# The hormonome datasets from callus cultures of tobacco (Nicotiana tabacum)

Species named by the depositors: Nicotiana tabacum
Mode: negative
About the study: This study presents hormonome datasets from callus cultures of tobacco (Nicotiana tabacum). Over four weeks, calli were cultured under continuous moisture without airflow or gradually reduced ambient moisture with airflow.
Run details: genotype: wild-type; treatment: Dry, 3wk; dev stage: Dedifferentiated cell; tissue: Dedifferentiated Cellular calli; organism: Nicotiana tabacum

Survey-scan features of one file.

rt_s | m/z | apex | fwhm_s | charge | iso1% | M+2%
414 | 289.112 | 1.5e3 | 4 | - | - | -
415 | 291.108 | 3.1e4 | 7 | - | - | -
416 | 289.104 | 2.9e3 | 7 | - | - | -
417 | 289.179 | 1.2e3 | 2 | - | - | -
419 | 291.182 | 4.1e4 | 8 | - | - | -
419 | 289.112 | 1.6e3 | 3 | - | - | -
422 | 291.072 | 3.2e3 | 9 | - | - | -
423 | 289.075 | 2.4e4 | 6 | - | - | -
425 | 289.156 | 1.7e3 | 6 | - | - | -
426 | 291.135 | 1.5e5 | 8 | - | - | -
427 | 291.099 | 6.1e4 | 5 | - | - | -
429 | 291.091 | 1.1e5 | 6 | - | - | -
430 | 289.166 | 1.7e5 | 14 | - | - | -
431 | 291.172 | 3.6e3 | 12 | - | - | -
431 | 289.012 | 7.6e3 | 18 | - | - | -
432 | 289.112 | 1.7e3 | 9 | - | - | -
433 | 291.145 | 7.0e4 | 11 | - | - | -
434 | 289.130 | 2.0e5 | 7 | - | - | -
436 | 291.099 | 8.5e4 | 6 | - | - | -
437 | 289.112 | 1.4e3 | 3 | - | - | -
438 | 289.103 | 6.6e3 | 6 | - | - | -
439 | 289.062 | 3.1e4 | 31 | - | - | -
440 | 289.083 | 5.1e4 | 5 | - | - | -
441 | 291.127 | 6.0e3 | 9 | - | - | -
441 | 289.120 | 1.0e5 | 4 | - | - | -
442 | 289.093 | 8.9e4 | 5 | - | - | -
443 | 291.073 | 3.5e3 | 10 | - | - | -
447 | 289.166 | 1.9e5 | 6 | - | - | -
448 | 291.091 | 1.0e5 | 4 | - | - | -
448 | 291.145 | 5.2e4 | 4 | - | - | -
449 | 289.129 | 2.7e5 | 5 | - | - | -
451 | 136.991 | 2.1e3 | 20 | - | - | -
452 | 136.999 | 1.2e3 | 7 | - | - | -
452 | 137.097 | 8.7e2 | 5 | - | - | -
452 | 140.986 | 3.8e4 | 3 | - | - | -
452 | 141.017 | 3.6e4 | 30 | - | - | -
452 | 137.036 | 3.5e3 | 6 | - | - | -
453 | 137.029 | 1.3e3 | 4 | - | - | -
455 | 141.050 | 8.0e3 | 5 | - | - | -
456 | 140.986 | 3.4e4 | 3 | - | - | -
458 | 141.002 | 3.8e2 | 2 | - | - | -
458 | 137.020 | 4.4e4 | 6 | - | - | -
460 | 137.004 | 2.3e3 | 23 | - | - | -
461 | 140.986 | 3.4e4 | 2 | - | - | -
463 | 137.036 | 2.7e3 | 12 | - | - | -
464 | 141.050 | 1.8e4 | 8 | - | - | -
465 | 137.097 | 1.2e3 | 7 | - | - | -
465 | 137.032 | 9.6e2 | 2 | - | - | -
465 | 137.049 | 7.1e2 | 3 | - | - | -
466 | 137.044 | 1.4e3 | 7 | - | - | -
467 | 140.994 | 6.0e2 | 3 | - | - | -
467 | 141.060 | 5.9e2 | 5 | - | - | -
469 | 136.999 | 1.1e3 | 7 | - | - | -
469 | 137.065 | 5.1e2 | 3 | - | - | -
470 | 137.035 | 2.5e3 | 3 | - | - | -
470 | 141.092 | 1.2e4 | 11 | - | - | -
471 | 137.039 | 8.3e2 | 3 | - | - | -
471 | 141.019 | 2.0e4 | 71 | - | - | -
472 | 140.986 | 3.4e4 | 11 | - | - | -
472 | 137.061 | 1.4e4 | 8 | - | - | -
473 | 137.036 | 2.7e3 | 3 | - | - | -
475 | 137.040 | 9.0e2 | 2 | - | - | -
475 | 137.009 | 8.4e2 | 3 | - | - | -
475 | 137.204 | 5.5e2 | 2 | - | - | -
478 | 137.035 | 2.8e3 | 5 | - | - | -
480 | 141.050 | 9.4e5 | 8 | - | - | -
480 | 137.008 | 3.7e3 | 2 | - | - | -
480 | 137.039 | 3.1e3 | 3 | - | - | -
481 | 137.018 | 1.7e4 | 6 | - | - | -
482 | 137.061 | 7.0e3 | 4 | - | - | -
483 | 137.008 | 1.3e4 | 2 | - | - | -
484 | 141.069 | 8.0e2 | 3 | - | - | -
485 | 137.024 | 5.3e6 | 8 | - | - | -
487 | 137.033 | 8.6e3 | 5 | - | - | -
488 | 140.983 | 1.0e3 | 3 | - | - | -
489 | 137.032 | 9.9e3 | 4 | - | - | -
490 | 137.035 | 2.6e3 | 3 | - | - | -
490 | 140.995 | 6.4e2 | 2 | - | - | -
492 | 140.986 | 3.9e4 | 3 | - | - | -
493 | 137.061 | 4.6e3 | 6 | - | - | -
493 | 137.007 | 1.8e3 | 2 | - | - | -
494 | 136.992 | 2.1e3 | 9 | - | - | -
496 | 137.097 | 2.8e3 | 6 | - | - | -
497 | 137.035 | 2.7e3 | 8 | - | - | -
497 | 137.040 | 9.3e2 | 3 | - | - | -
497 | 137.043 | 1.3e3 | 4 | - | - | -
497 | 140.994 | 7.1e2 | 6 | - | - | -
500 | 137.008 | 6.7e2 | 3 | - | - | -
502 | 137.036 | 2.4e3 | 3 | - | - | -
502 | 140.986 | 3.9e4 | 10 | - | - | -
504 | 137.019 | 1.8e3 | 3 | - | - | -
505 | 141.067 | 8.8e2 | 5 | - | - | -
505 | 136.999 | 9.7e2 | 9 | - | - | -
506 | 137.019 | 1.6e3 | 2 | - | - | -
507 | 137.052 | 2.6e3 | 7 | - | - | -
507 | 137.049 | 3.6e3 | 7 | - | - | -
509 | 137.061 | 2.9e3 | 7 | - | - | -
510 | 137.036 | 2.7e3 | 15 | - | - | -
510 | 137.019 | 1.5e3 | 3 | - | - | -
511 | 136.991 | 1.8e3 | 8 | - | - | -
